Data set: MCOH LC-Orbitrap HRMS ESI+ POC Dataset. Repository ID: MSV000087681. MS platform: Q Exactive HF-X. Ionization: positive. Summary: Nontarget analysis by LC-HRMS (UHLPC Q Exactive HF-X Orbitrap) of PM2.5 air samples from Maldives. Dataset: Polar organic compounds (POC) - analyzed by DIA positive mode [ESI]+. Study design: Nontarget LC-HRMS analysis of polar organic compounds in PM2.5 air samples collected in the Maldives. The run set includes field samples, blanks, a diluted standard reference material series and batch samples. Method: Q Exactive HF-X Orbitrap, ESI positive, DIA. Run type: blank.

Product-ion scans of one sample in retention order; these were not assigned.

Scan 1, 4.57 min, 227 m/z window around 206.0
mz: [53.039,55.055,58.065,59.061,62.929,67.054,69.034,69.070,71.049,72.937,79.059,82.073,83.057,83.093,95.054,98.979,99.048,100.116,111.044,116.986,140.034,150.969]
ab: [197,837,193,345,338,203,289,999,350,201,284,320,263,196,244,356,198,860,230,227,238,194]

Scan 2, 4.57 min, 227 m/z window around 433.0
mz: [55.055,57.070,59.061,82.073,83.057,83.093,98.988,100.116,111.044,146.118,182.118,210.149,211.153,215.097,227.176,228.160,245.186,337.212,338.216,355.223,395.216,396.219]
ab: [703,80,509,79,108,92,119,258,89,119,81,999,130,77,108,458,72,369,81,203,352,79]

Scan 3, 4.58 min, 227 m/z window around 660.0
mz: [55.055,59.061,80.955,83.093,88.984,91.063,96.925,100.079,100.116,111.044,112.896,114.893,128.954,136.062,146.118,147.003,182.154,210.149,237.079,599.402,600.405,621.384]
ab: [128,122,206,118,133,212,147,129,441,189,358,158,113,121,106,104,539,135,191,999,375,257]

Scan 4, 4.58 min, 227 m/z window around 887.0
mz: [80.955,81.041,82.953,85.035,88.984,91.063,96.925,98.922,112.051,112.896,114.893,127.039,136.062,139.915,145.050,147.003,152.057,162.977,167.056,237.080,299.062,833.239]
ab: [269,88,112,102,142,174,340,113,120,999,474,76,150,210,126,83,161,85,104,96,98,77]

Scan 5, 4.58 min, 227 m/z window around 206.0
mz: [55.018,55.055,59.061,62.929,67.054,69.034,69.070,70.065,71.049,79.059,82.073,83.057,83.093,95.054,97.068,98.979,99.048,100.116,111.044,116.986,140.034,150.969]
ab: [189,809,316,288,190,324,999,192,334,347,315,273,216,252,188,355,190,870,216,197,228,202]

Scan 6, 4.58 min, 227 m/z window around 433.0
mz: [55.055,57.070,59.061,69.070,82.073,83.057,83.093,98.988,100.116,111.044,146.118,182.118,210.149,211.153,215.097,227.176,228.160,245.186,337.212,338.216,355.223,395.216]
ab: [937,104,624,100,121,132,134,175,338,125,176,104,999,129,117,119,434,82,351,78,196,331]

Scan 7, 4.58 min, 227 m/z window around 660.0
mz: [55.055,59.061,73.047,80.955,83.093,88.984,91.063,96.925,100.116,111.044,112.896,114.893,128.071,128.954,136.062,146.118,182.154,210.149,237.079,599.402,600.405,621.385]
ab: [102,97,95,215,107,97,209,151,437,168,403,169,88,100,120,118,544,108,193,999,349,226]

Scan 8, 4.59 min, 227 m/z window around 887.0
mz: [73.047,80.955,82.952,85.035,88.984,91.063,96.925,98.922,112.051,112.896,114.893,136.062,139.915,145.050,152.057,162.977,163.060,167.056,225.043,237.079,299.062,832.234]
ab: [71,271,71,93,123,181,332,107,116,999,409,113,167,111,183,84,68,115,80,88,108,68]

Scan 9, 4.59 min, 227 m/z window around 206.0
mz: [55.055,58.065,59.061,62.929,67.054,69.034,69.070,71.049,72.937,79.059,82.073,83.057,83.093,91.060,95.054,97.068,98.979,100.116,116.986,136.062,140.034,150.969]
ab: [652,166,302,245,169,250,999,248,156,290,230,176,180,154,197,159,302,714,197,157,172,156]

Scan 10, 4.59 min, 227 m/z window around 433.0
mz: [55.055,57.070,59.061,69.070,82.073,83.057,83.093,91.060,98.988,100.116,111.044,146.118,154.086,182.118,210.149,211.153,215.097,227.176,228.160,337.212,355.223,395.215]
ab: [999,134,725,114,164,140,154,99,219,389,144,245,102,135,947,114,164,118,421,330,203,283]

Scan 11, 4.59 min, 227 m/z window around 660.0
mz: [55.055,59.061,80.955,83.093,88.984,91.063,96.925,100.079,100.116,111.044,112.896,114.893,136.062,146.118,147.003,182.154,210.149,237.079,581.391,599.402,600.406,621.384]
ab: [138,103,223,123,116,172,141,116,406,171,319,168,105,137,105,566,108,181,110,999,341,268]

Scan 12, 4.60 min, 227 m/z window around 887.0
mz: [73.047,80.955,82.952,85.035,88.984,91.063,96.925,97.032,98.922,112.051,112.896,114.893,136.062,139.915,145.050,147.003,152.057,162.977,164.921,167.056,237.080,299.062]
ab: [88,264,98,102,151,173,321,93,94,109,999,384,104,177,119,101,180,83,80,115,83,120]
